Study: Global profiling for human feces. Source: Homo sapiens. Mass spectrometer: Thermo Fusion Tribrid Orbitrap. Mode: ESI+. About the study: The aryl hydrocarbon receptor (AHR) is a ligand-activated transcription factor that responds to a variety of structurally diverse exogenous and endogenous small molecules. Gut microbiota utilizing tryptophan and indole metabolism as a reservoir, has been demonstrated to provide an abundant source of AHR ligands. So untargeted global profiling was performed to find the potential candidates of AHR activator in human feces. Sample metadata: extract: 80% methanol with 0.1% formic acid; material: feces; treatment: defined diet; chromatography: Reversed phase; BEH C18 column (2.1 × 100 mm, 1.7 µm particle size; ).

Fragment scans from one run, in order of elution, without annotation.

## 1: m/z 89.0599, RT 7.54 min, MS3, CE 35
MEDIUM (10–50 %):
75.3591,80.0386,80.4272
LARGE (> 50 %):
89.0598

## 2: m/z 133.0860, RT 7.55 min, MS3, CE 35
SMALL (≤ 10 %):
69.6796,72.6393,74.4389,84.5200,85.0499,90.3481,96.6354,103.7373,107.0911,114.4035,114.6519,128.0314,131.1158
MEDIUM (10–50 %):
68.4886,81.3222,85.5929,93.3995,103.7939,118.4925,130.4907
LARGE (> 50 %):
89.0600

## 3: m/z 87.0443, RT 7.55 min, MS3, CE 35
LARGE (> 50 %):
53.7786,66.3554,72.4352,87.0446

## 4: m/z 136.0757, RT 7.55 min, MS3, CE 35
MEDIUM (10–50 %):
65.9072,93.0708,95.0496,108.0811,131.6474
LARGE (> 50 %):
77.0390,91.0544,136.0763

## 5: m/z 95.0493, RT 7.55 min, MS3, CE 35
MEDIUM (10–50 %):
67.6231,69.7968,75.0285,77.7267
LARGE (> 50 %):
77.0387,95.0495

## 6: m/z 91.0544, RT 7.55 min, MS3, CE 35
MEDIUM (10–50 %):
65.0390
LARGE (> 50 %):
91.0544

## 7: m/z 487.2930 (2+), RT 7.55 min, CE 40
SMALL (≤ 10 %):
57.0337,73.0286,101.0599,145.0860,177.1121
MEDIUM (10–50 %):
87.0443,133.0861
LARGE (> 50 %):
89.0599

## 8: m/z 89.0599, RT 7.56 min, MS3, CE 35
LARGE (> 50 %):
64.1593,71.0893,75.0280,76.9118,84.4714,85.3455

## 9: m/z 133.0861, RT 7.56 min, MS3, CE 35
MEDIUM (10–50 %):
91.5711,97.4494,123.6258
LARGE (> 50 %):
89.0599

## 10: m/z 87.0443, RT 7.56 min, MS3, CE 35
LARGE (> 50 %):
50.8195,51.6765,53.3494,53.6471,56.5682,57.5162,62.1467,62.8369,63.0660,65.0129,65.9254,66.2000,67.4968,67.6500,69.9007,70.7006,71.3561,73.1557,83.4619,85.4624

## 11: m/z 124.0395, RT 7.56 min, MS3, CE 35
SMALL (≤ 10 %):
63.4338,78.3204,92.3463
MEDIUM (10–50 %):
78.0340,80.0496,96.0449
LARGE (> 50 %):
124.0395

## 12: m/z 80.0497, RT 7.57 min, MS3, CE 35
SMALL (≤ 10 %):
50.9533,56.3943,61.6211,71.2778
MEDIUM (10–50 %):
53.0387
LARGE (> 50 %):
80.0497
